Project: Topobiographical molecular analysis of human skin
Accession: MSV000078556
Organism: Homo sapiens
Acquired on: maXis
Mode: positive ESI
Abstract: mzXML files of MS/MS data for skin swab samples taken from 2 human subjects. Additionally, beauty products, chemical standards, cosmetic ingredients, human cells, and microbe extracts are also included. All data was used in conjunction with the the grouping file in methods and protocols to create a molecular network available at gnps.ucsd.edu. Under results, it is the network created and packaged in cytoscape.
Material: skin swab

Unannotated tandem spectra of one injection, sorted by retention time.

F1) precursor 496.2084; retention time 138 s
91.054 [82] | 125.061 [114] | 153.054 [136] | 154.059 [200] | 185.080 [999] | 186.079 [118] | 194.057 [153] | 197.080 [118] | 205.047 [86] | 209.081 [253] | 211.088 [121] | 227.093 [275] | 251.091 [121] | 281.101 [300] | 282.099 [114] | 299.110 [243] | 300.117 [103] | 318.126 [178] | 347.131 [168] | 350.123 [86] | 479.163 [89] | 491.993 [100]

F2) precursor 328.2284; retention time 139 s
112.120 [69] | 120.080 [66] | 123.116 [136] | 133.086 [66] | 136.078 [121] | 149.056 [69] | 169.131 [78] | 213.155 [169] | 216.198 [69] | 229.077 [75] | 229.157 [78] | 255.092 [81] | 267.267 [157] | 268.279 [115] | 283.145 [69] | 283.184 [85] | 285.278 [999] | 286.279 [226] | 303.288 [175] | 304.290 [97] | 311.186 [69] | 326.299 [103]

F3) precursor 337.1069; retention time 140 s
103.055 [59] | 116.068 [50] | 119.051 [46] | 120.081 [48] | 121.082 [44] | 130.104 [50] | 135.065 [44] | 141.068 [50] | 156.078 [46] | 182.082 [46] | 194.113 [48] | 238.021 [48] | 278.222 [48] | 281.081 [50] | 294.108 [48] | 297.048 [46] | 299.107 [55] | 318.832 [46] | 318.878 [48] | 335.124 [148] | 335.178 [46] | 337.103 [999]

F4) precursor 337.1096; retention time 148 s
97.064 [833] | 120.078 [916] | 123.045 [833] | 135.090 [875] | 136.064 [958] | 143.117 [666] | 154.058 [833] | 155.032 [875] | 171.111 [791] | 208.058 [875] | 221.008 [916] | 229.101 [999] | 235.108 [750] | 282.069 [958] | 283.075 [875] | 289.077 [833] | 319.103 [833] | 332.204 [833] | 335.219 [999]

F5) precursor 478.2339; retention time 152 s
120.080 [400] | 133.047 [599] | 137.059 [999] | 149.101 [418] | 150.083 [690] | 158.120 [382] | 163.060 [472] | 166.080 [418] | 180.092 [418] | 181.083 [418] | 221.072 [418] | 227.074 [382] | 235.098 [382] | 245.123 [382] | 250.081 [490] | 259.078 [400] | 277.152 [382] | 295.103 [509] | 315.117 [617] | 420.023 [454] | 444.198 [400] | 478.235 [818]

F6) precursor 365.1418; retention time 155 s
139.038 [726] | 144.131 [878] | 167.078 [636] | 169.130 [848] | 171.152 [666] | 183.068 [606] | 184.075 [817] | 187.071 [726] | 207.095 [757] | 210.108 [575] | 220.090 [606] | 241.074 [696] | 243.094 [999] | 263.135 [575] | 265.155 [696] | 269.069 [606] | 277.124 [606] | 311.056 [575] | 311.189 [606] | 322.139 [575] | 363.128 [757]

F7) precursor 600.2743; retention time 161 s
131.083 [80] | 141.071 [65] | 157.063 [65] | 159.077 [65] | 167.065 [124] | 187.073 [68] | 189.090 [93] | 191.075 [71] | 204.077 [93] | 247.025 [71] | 249.110 [999] | 250.111 [353] | 251.120 [139] | 255.131 [80] | 267.121 [408] | 268.128 [173] | 273.145 [68] | 283.145 [145] | 286.265 [68] | 355.215 [77] | 365.135 [102] | 484.197 [77]

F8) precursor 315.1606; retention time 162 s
105.033 [205] | 115.053 [70] | 120.081 [285] | 130.064 [80] | 132.079 [70] | 149.022 [109] | 149.059 [431] | 150.057 [111] | 153.064 [76] | 155.079 [90] | 159.089 [230] | 188.067 [197] | 205.095 [135] | 211.075 [285] | 225.089 [127] | 237.086 [129] | 241.087 [90] | 270.124 [172] | 279.137 [999] | 280.144 [137] | 297.150 [148] | 298.124 [82]

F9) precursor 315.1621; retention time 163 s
103.052 [106] | 105.033 [107] | 107.048 [70] | 118.065 [54] | 120.079 [654] | 121.082 [142] | 131.054 [62] | 149.059 [303] | 166.086 [95] | 167.091 [53] | 211.075 [235] | 212.073 [68] | 225.089 [229] | 237.093 [61] | 241.088 [110] | 253.120 [54] | 279.138 [999] | 279.175 [61] | 280.139 [205] | 281.146 [90] | 297.146 [126] | 298.159 [73]

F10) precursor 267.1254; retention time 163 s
95.086 [73] | 115.053 [276] | 116.061 [246] | 121.104 [67] | 128.060 [67] | 129.068 [76] | 141.074 [118] | 144.056 [109] | 153.019 [67] | 157.066 [70] | 158.064 [70] | 159.077 [100] | 175.074 [70] | 176.027 [70] | 187.078 [106] | 189.058 [67] | 204.077 [76] | 231.102 [140] | 249.111 [999] | 250.114 [191] | 265.112 [100] | 265.139 [149]

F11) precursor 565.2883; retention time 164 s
143.116 [33] | 149.087 [36] | 153.058 [31] | 165.993 [31] | 167.104 [37] | 187.133 [34] | 251.120 [28] | 263.136 [37] | 267.159 [49] | 296.106 [30] | 321.098 [31] | 325.161 [39] | 340.155 [33] | 349.056 [31] | 370.198 [39] | 409.178 [30] | 497.512 [41] | 515.250 [33] | 562.330 [33] | 563.140 [117] | 563.627 [31] | 565.282 [999]

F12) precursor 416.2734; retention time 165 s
102.107 [53] | 129.102 [55] | 130.081 [55] | 133.085 [69] | 135.109 [53] | 169.131 [132] | 183.097 [55] | 185.162 [280] | 187.144 [53] | 197.128 [95] | 199.179 [53] | 213.159 [211] | 214.159 [95] | 215.143 [58] | 221.074 [55] | 246.169 [87] | 277.152 [82] | 315.748 [63] | 369.101 [58] | 408.884 [61] | 410.220 [79] | 416.268 [999]

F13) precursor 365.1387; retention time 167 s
137.059 [648] | 167.069 [999] | 197.066 [540] | 231.137 [594] | 234.992 [513] | 243.091 [513] | 245.119 [513] | 250.093 [837] | 256.084 [540] | 283.111 [540] | 297.109 [594] | 308.086 [621] | 327.189 [567] | 349.125 [540] | 363.261 [486]

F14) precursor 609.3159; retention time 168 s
115.053 [64] | 132.112 [86] | 139.040 [61] | 254.011 [64] | 259.122 [61] | 261.046 [61] | 265.099 [64] | 267.157 [98] | 287.100 [70] | 293.137 [70] | 297.127 [82] | 320.179 [64] | 325.190 [70] | 337.111 [67] | 351.173 [76] | 355.148 [67] | 365.134 [336] | 367.172 [104] | 447.123 [64] | 570.278 [76] | 591.258 [82] | 609.308 [999]

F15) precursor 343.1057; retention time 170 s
97.026 [137] | 105.033 [344] | 106.036 [72] | 127.038 [70] | 132.098 [124] | 145.052 [107] | 163.074 [722] | 164.076 [156] | 181.048 [999] | 182.052 [164] | 185.163 [282] | 193.076 [67] | 199.059 [293] | 213.161 [234] | 270.055 [67] | 284.186 [72] | 325.093 [215] | 326.096 [72] | 341.154 [86] | 341.188 [83] | 341.266 [67] | 343.103 [70]

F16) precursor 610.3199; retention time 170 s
110.073 [162] | 130.081 [154] | 140.040 [191] | 199.050 [162] | 206.061 [154] | 226.158 [169] | 237.960 [176] | 241.052 [154] | 266.113 [184] | 267.158 [264] | 273.026 [154] | 291.026 [154] | 291.146 [162] | 293.130 [169] | 307.152 [162] | 323.185 [198] | 366.143 [470] | 405.178 [169] | 435.165 [184] | 488.836 [162] | 608.241 [242] | 610.311 [999]

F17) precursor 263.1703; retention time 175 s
113.025 [38] | 119.054 [43] | 120.079 [52] | 128.056 [46] | 135.078 [41] | 145.015 [65] | 151.111 [51] | 155.069 [44] | 156.066 [51] | 175.063 [69] | 182.107 [999] | 183.107 [74] | 185.094 [43] | 188.007 [39] | 201.079 [54] | 217.056 [43] | 218.080 [79] | 219.092 [116] | 227.162 [293] | 228.169 [49] | 235.062 [129] | 251.079 [67]

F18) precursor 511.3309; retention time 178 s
125.056 [38] | 130.069 [44] | 135.079 [38] | 141.113 [38] | 169.044 [44] | 177.052 [40] | 181.050 [157] | 182.053 [67] | 213.122 [44] | 249.104 [38] | 267.080 [38] | 267.155 [999] | 268.159 [241] | 277.105 [42] | 288.125 [40] | 325.082 [58] | 333.096 [49] | 345.109 [42] | 389.654 [40] | 475.144 [44] | 482.256 [40] | 511.331 [38]

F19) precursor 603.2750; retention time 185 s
147.077 [35] | 153.023 [50] | 171.034 [53] | 181.048 [40] | 191.036 [53] | 198.072 [36] | 209.046 [205] | 211.127 [36] | 223.131 [33] | 227.059 [300] | 228.065 [43] | 245.065 [356] | 246.070 [50] | 263.079 [177] | 267.071 [65] | 281.091 [39] | 365.125 [60] | 402.150 [35] | 415.161 [999] | 416.170 [257] | 417.167 [68] | 600.025 [37]

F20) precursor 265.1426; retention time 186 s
109.095 [365] | 119.082 [349] | 124.075 [317] | 135.083 [333] | 145.064 [365] | 155.062 [317] | 161.055 [381] | 163.073 [317] | 167.106 [349] | 173.056 [555] | 175.047 [349] | 181.115 [396] | 190.064 [729] | 191.106 [333] | 202.091 [349] | 203.135 [349] | 205.078 [333] | 209.116 [999] | 243.029 [349] | 249.142 [856] | 263.070 [333] | 263.123 [603]

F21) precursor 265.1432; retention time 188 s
95.084 [74] | 101.059 [43] | 111.048 [51] | 137.129 [57] | 155.065 [49] | 173.063 [45] | 179.111 [43] | 182.120 [43] | 183.130 [47] | 189.127 [51] | 191.107 [45] | 205.082 [72] | 207.138 [47] | 209.115 [140] | 229.142 [60] | 231.138 [59] | 235.059 [43] | 246.141 [59] | 246.204 [43] | 249.146 [132] | 263.126 [87] | 265.140 [999]

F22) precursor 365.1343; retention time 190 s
99.042 [47] | 135.120 [77] | 142.140 [47] | 167.069 [52] | 167.104 [54] | 198.176 [54] | 208.018 [43] | 215.176 [70] | 221.084 [43] | 242.091 [45] | 246.148 [52] | 273.152 [54] | 285.196 [47] | 309.127 [59] | 326.221 [88] | 327.231 [99] | 346.095 [50] | 346.202 [47] | 362.231 [56] | 362.268 [74] | 363.177 [79] | 365.134 [999]

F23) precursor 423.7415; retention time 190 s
133.083 [99] | 181.050 [78] | 205.089 [62] | 208.104 [88] | 223.161 [65] | 224.101 [73] | 227.152 [70] | 228.100 [65] | 241.133 [70] | 296.144 [94] | 340.173 [65] | 404.230 [148] | 404.735 [232] | 405.231 [109] | 412.740 [291] | 413.243 [190] | 413.749 [138] | 415.222 [999] | 415.723 [494] | 416.222 [81] | 421.262 [88] | 421.760 [78]

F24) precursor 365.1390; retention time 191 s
105.034 [46] | 170.989 [52] | 172.095 [39] | 173.111 [48] | 174.104 [41] | 176.080 [56] | 185.113 [50] | 196.007 [39] | 213.116 [41] | 220.136 [52] | 227.122 [41] | 229.140 [39] | 243.106 [46] | 250.100 [41] | 267.152 [44] | 269.208 [41] | 308.153 [39] | 309.225 [41] | 315.956 [41] | 321.173 [68] | 337.143 [41] | 365.134 [999]

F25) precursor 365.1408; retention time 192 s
94.063 [444] | 144.076 [755] | 145.077 [555] | 156.061 [444] | 161.083 [510] | 163.078 [444] | 175.105 [666] | 181.054 [755] | 189.103 [533] | 193.958 [622] | 197.075 [466] | 238.083 [533] | 243.093 [866] | 248.143 [999] | 267.155 [444] | 272.170 [489] | 301.205 [489] | 312.067 [510] | 315.225 [466] | 321.174 [821] | 344.705 [466] | 363.180 [866]

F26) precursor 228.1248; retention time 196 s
105.033 [427] | 106.037 [45] | 123.048 [41] | 127.112 [43] | 131.102 [43] | 135.083 [47] | 149.059 [999] | 150.062 [156] | 151.070 [41] | 152.056 [41] | 160.992 [55] | 167.096 [49] | 171.087 [45] | 173.135 [43] | 181.042 [60] | 187.975 [41] | 193.159 [49] | 209.155 [45] | 211.040 [45] | 211.090 [55] | 211.167 [47]

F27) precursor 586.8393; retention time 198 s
131.072 [159] | 181.051 [293] | 229.113 [178] | 267.155 [159] | 270.176 [153] | 273.066 [172] | 278.169 [165] | 294.187 [223] | 437.227 [204] | 463.253 [165] | 503.253 [172] | 517.912 [178] | 567.320 [223] | 575.838 [770] | 576.346 [331] | 576.843 [229] | 578.316 [725] | 578.820 [999] | 579.325 [318] | 579.817 [165] | 584.360 [706] | 584.861 [776]

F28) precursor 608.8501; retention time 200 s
177.115 [158] | 217.106 [113] | 265.140 [120] | 267.126 [88] | 268.154 [85] | 365.134 [151] | 393.205 [126] | 481.272 [82] | 507.141 [104] | 525.290 [95] | 589.351 [117] | 590.356 [85] | 597.857 [233] | 597.948 [85] | 598.354 [362] | 598.871 [101] | 600.335 [441] | 600.837 [135] | 601.338 [85] | 606.373 [381] | 606.869 [574] | 608.847 [999]

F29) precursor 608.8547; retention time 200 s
111.043 [313] | 133.082 [242] | 233.112 [242] | 267.160 [252] | 305.164 [383] | 365.135 [313] | 366.135 [343] | 393.211 [272] | 481.264 [525] | 533.795 [242] | 569.305 [272] | 575.011 [262] | 593.154 [242] | 595.251 [272] | 597.850 [999] | 598.359 [545] | 600.331 [999] | 600.832 [333] | 601.318 [444] | 606.374 [888] | 606.865 [858] | 607.123 [272]

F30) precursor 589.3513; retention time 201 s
134.091 [97] | 148.052 [97] | 162.066 [93] | 164.080 [106] | 175.072 [114] | 194.080 [110] | 201.120 [93] | 212.156 [127] | 251.162 [220] | 319.124 [97] | 360.213 [119] | 365.136 [97] | 405.058 [93] | 444.114 [110] | 499.167 [97] | 525.290 [119] | 541.300 [93] | 555.231 [102] | 574.311 [102] | 575.372 [93] | 587.830 [93] | 589.344 [999]
